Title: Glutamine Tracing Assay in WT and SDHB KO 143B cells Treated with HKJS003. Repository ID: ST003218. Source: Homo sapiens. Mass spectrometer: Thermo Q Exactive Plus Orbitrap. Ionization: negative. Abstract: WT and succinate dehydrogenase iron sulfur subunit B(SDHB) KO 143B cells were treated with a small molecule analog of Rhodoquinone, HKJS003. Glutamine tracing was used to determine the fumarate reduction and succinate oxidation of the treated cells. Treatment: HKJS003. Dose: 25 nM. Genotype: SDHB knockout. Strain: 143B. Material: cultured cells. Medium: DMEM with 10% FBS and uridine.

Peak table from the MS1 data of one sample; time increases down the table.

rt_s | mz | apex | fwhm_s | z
411 | 564.185 | 5.2e4 | 10 | 1
412 | 187.062 | 3.4e5 | 22 | -
412 | 160.051 | 3.2e5 | 22 | -
412 | 190.073 | 2.6e5 | 32 | -
412 | 163.039 | 2.6e5 | 16 | -
412 | 168.077 | 2.3e5 | 16 | -
412 | 117.020 | 2.1e5 | 16 | -
412 | 200.094 | 2.0e5 | 22 | -
412 | 196.062 | 1.9e5 | 23 | -
412 | 187.108 | 1.6e5 | 11 | -
412 | 200.057 | 1.5e5 | 22 | -
412 | 181.063 | 1.4e5 | 11 | -
412 | 155.036 | 1.4e5 | 20 | -
412 | 203.052 | 1.3e5 | 23 | -
412 | 212.057 | 1.1e5 | 16 | -
412 | 361.141 | 1.1e5 | 7 | 1
412 | 199.062 | 1.1e5 | 20 | -
412 | 242.105 | 1.0e5 | 15 | -
412 | 190.062 | 7.3e4 | 7 | -
412 | 227.069 | 7.1e4 | 6 | -
412 | 222.078 | 6.2e4 | 22 | -
412 | 789.235 | 6.1e4 | 10 | -
412 | 135.038 | 5.9e4 | 6 | -
412 | 249.090 | 5.8e4 | 10 | -
412 | 278.116 | 5.3e4 | 19 | -
412 | 227.093 | 4.7e4 | 7 | -
412 | 332.136 | 4.6e4 | 11 | -
412 | 226.085 | 4.5e4 | 6 | -
412 | 608.162 | 9.3e4 | 16 | -
412 | 356.028 | 7.4e4 | 13 | -
412 | 432.010 | 5.6e4 | 14 | 1
412 | 238.085 | 4.7e4 | 20 | -
413 | 134.060 | 9.0e4 | 19 | -
413 | 259.130 | 7.1e4 | 13 | -
413 | 222.044 | 6.7e4 | 14 | -
413 | 410.162 | 5.0e4 | 23 | -
414 | 514.225 | 6.7e4 | 18 | -
415 | 151.060 | 2.8e5 | 14 | -
415 | 170.996 | 2.3e5 | 32 | -
415 | 180.058 | 1.3e5 | 9 | -
415 | 137.986 | 1.2e5 | 39 | -
415 | 175.072 | 4.8e4 | 6 | -
415 | 283.069 | 1.0e5 | 16 | 1
416 | 223.109 | 4.5e4 | 10 | -
416 | 427.087 | 9.3e4 | 20 | 1
418 | 218.022 | 1.4e5 | 24 | -
418 | 180.989 | 4.5e4 | 7 | -
419 | 242.041 | 3.3e5 | 25 | 1
419 | 117.020 | 1.5e5 | 6 | -
419 | 308.013 | 1.3e5 | 11 | 1
419 | 258.015 | 7.1e4 | 26 | -
419 | 258.921 | 6.9e4 | 86 | -
419 | 199.133 | 6.5e4 | 16 | -
419 | 96.044 | 6.1e4 | 17 | -
419 | 323.987 | 5.5e4 | 12 | -
419 | 145.086 | 4.9e4 | 33 | -
419 | 185.111 | 4.6e4 | 6 | -
421 | 76.003 | 2.8e5 | 9 | -
421 | 100.003 | 1.1e5 | 121 | -
421 | 72.008 | 7.4e4 | 100 | -
421 | 76.987 | 7.3e4 | 4 | -
421 | 348.006 | 6.3e4 | 10 | -
421 | 159.102 | 5.4e4 | 10 | -
421 | 94.992 | 5.3e4 | 30 | -
422 | 117.020 | 1.8e5 | 4 | -
422 | 173.957 | 1.3e5 | 20 | -
422 | 188.093 | 1.1e5 | 58 | -
422 | 94.040 | 7.1e4 | 9 | -
422 | 106.036 | 6.5e4 | 7 | -
422 | 207.088 | 6.4e4 | 6 | -
422 | 92.032 | 6.0e4 | 23 | -
422 | 360.131 | 5.8e4 | 13 | -
422 | 78.966 | 5.5e4 | 17 | -
422 | 121.059 | 5.2e4 | 7 | -
422 | 141.066 | 4.8e4 | 13 | -
422 | 93.045 | 4.8e4 | 9 | -
423 | 148.062 | 7.9e4 | 9 | -
423 | 127.014 | 6.8e4 | 25 | -
423 | 139.975 | 5.9e4 | 19 | -
423 | 146.046 | 5.7e4 | 12 | -
423 | 123.030 | 4.9e4 | 9 | -
425 | 162.959 | 2.2e5 | 15 | -
425 | 122.967 | 8.4e4 | 14 | -
425 | 206.046 | 6.8e4 | 13 | -
425 | 188.939 | 5.6e4 | 10 | -
426 | 220.007 | 1.2e5 | 14 | -
426 | 123.044 | 1.0e5 | 323 | -
426 | 228.932 | 1.0e5 | 12 | -
426 | 90.932 | 7.0e4 | 20 | -
426 | 244.906 | 4.8e4 | 9 | -
426 | 168.049 | 4.7e4 | 16 | -
428 | 194.939 | 1.1e5 | 16 | -
428 | 74.992 | 7.4e4 | 26 | -
428 | 162.040 | 7.4e4 | 7 | -
428 | 126.055 | 6.9e4 | 110 | -
428 | 151.039 | 5.9e4 | 17 | -
428 | 91.930 | 5.5e4 | 17 | -
428 | 142.050 | 4.8e4 | 13 | -
428 | 97.028 | 4.7e4 | 23 | -
429 | 242.052 | 3.2e5 | 9 | -
429 | 147.030 | 1.4e5 | 32 | -
429 | 172.051 | 9.3e4 | 32 | -
429 | 117.045 | 7.1e4 | 29 | -
429 | 150.001 | 5.8e4 | 29 | -
429 | 139.014 | 5.7e4 | 19 | -
429 | 204.913 | 5.4e4 | 7 | -
429 | 83.013 | 5.3e4 | 9 | -
429 | 144.110 | 4.9e4 | 23 | -
430 | 491.233 | 5.2e4 | 14 | 1
431 | 71.013 | 2.6e5 | 16 | -
431 | 117.020 | 1.6e5 | 7 | -
431 | 72.992 | 6.1e4 | 12 | -
431 | 121.059 | 4.8e4 | 6 | -
432 | 153.016 | 1.2e5 | 12 | -
432 | 170.046 | 8.2e4 | 23 | -
432 | 171.077 | 5.6e4 | 10 | -
432 | 315.094 | 5.5e4 | 9 | -
432 | 155.045 | 5.4e4 | 10 | -
432 | 344.102 | 5.1e4 | 7 | -
434 | 94.003 | 3.3e5 | 9 | -
434 | 96.055 | 2.3e5 | 33 | -
434 | 228.089 | 2.1e5 | 9 | -
434 | 191.093 | 1.8e5 | 69 | -
434 | 110.043 | 1.8e5 | 26 | -
434 | 178.061 | 1.7e5 | 41 | -
434 | 155.035 | 1.6e5 | 22 | -
434 | 113.035 | 1.5e5 | 118 | -
434 | 107.037 | 1.4e5 | 9 | -
434 | 84.019 | 1.2e5 | 10 | -
434 | 180.077 | 1.0e5 | 23 | -
434 | 227.105 | 1.0e5 | 4 | -
434 | 185.046 | 9.5e4 | 32 | -
434 | 144.019 | 8.9e4 | 9 | -
434 | 132.039 | 8.6e4 | 25 | -
434 | 84.027 | 8.2e4 | 12 | -
434 | 230.068 | 8.1e4 | 10 | -
434 | 141.066 | 8.1e4 | 7 | -
434 | 126.019 | 7.9e4 | 23 | -
434 | 122.071 | 7.7e4 | 25 | -
434 | 94.040 | 7.5e4 | 10 | -
434 | 197.058 | 7.3e4 | 7 | -
434 | 96.044 | 7.2e4 | 10 | -
434 | 258.100 | 6.5e4 | 4 | -
434 | 189.041 | 6.4e4 | 22 | -
434 | 212.057 | 6.4e4 | 17 | -
434 | 124.039 | 5.9e4 | 22 | -
434 | 383.115 | 5.4e4 | 19 | -
434 | 195.067 | 5.4e4 | 7 | -
434 | 270.111 | 5.3e4 | 4 | -
434 | 111.044 | 4.9e4 | 25 | -
434 | 137.071 | 4.8e4 | 20 | -
434 | 192.077 | 4.7e4 | 10 | -
434 | 113.060 | 4.6e4 | 9 | -
434 | 322.083 | 1.3e5 | 9 | -
435 | 113.023 | 3.1e5 | 20 | -
435 | 257.819 | 1.4e5 | 5 | -
435 | 255.822 | 1.3e5 | 5 | -
435 | 259.816 | 5.8e4 | 4 | -
435 | 199.133 | 5.7e4 | 10 | -
435 | 192.988 | 5.6e4 | 6 | -
435 | 173.118 | 4.6e4 | 22 | -
437 | 166.012 | 1.2e5 | 16 | -
437 | 221.997 | 8.4e4 | 7 | -
437 | 119.946 | 8.1e4 | 9 | -
438 | 173.092 | 2.3e5 | 17 | -
438 | 117.019 | 1.4e5 | 6 | -
438 | 167.836 | 1.2e5 | 6 | -
438 | 158.054 | 9.5e4 | 28 | -
438 | 135.894 | 9.3e4 | 32 | -
438 | 217.073 | 8.0e4 | 30 | -
438 | 282.111 | 6.8e4 | 20 | -
438 | 335.050 | 6.7e4 | 9 | -
438 | 169.086 | 5.2e4 | 19 | -
438 | 293.011 | 4.7e4 | 12 | -
438 | 224.979 | 4.7e4 | 9 | -
439 | 164.038 | 3.6e5 | 19 | -
439 | 366.109 | 2.7e5 | 10 | -
439 | 240.089 | 1.7e5 | 16 | 1
441 | 305.045 | 3.4e5 | 13 | 1
441 | 258.982 | 3.3e5 | 10 | 1
441 | 136.891 | 2.7e5 | 32 | -
441 | 169.833 | 2.0e5 | 13 | -
441 | 143.034 | 1.3e5 | 20 | -
441 | 171.831 | 1.1e5 | 19 | -
441 | 103.998 | 8.3e4 | 283 | -
441 | 308.055 | 6.2e4 | 12 | -
441 | 168.017 | 5.8e4 | 9 | -
441 | 310.062 | 3.2e5 | 13 | 1
442 | 360.961 | 1.1e5 | 9 | -
442 | 211.001 | 1.1e5 | 10 | -
442 | 191.019 | 1.0e5 | 16 | -
442 | 170.832 | 9.3e4 | 14 | -
442 | 144.029 | 7.1e4 | 6 | -
442 | 168.835 | 7.0e4 | 9 | -
443 | 378.098 | 2.4e5 | 7 | 1
443 | 471.079 | 1.0e5 | 6 | 1
443 | 470.083 | 6.4e4 | 9 | -
443 | 420.917 | 4.6e4 | 9 | -
444 | 138.030 | 1.8e5 | 25 | -
444 | 360.011 | 1.7e5 | 7 | -
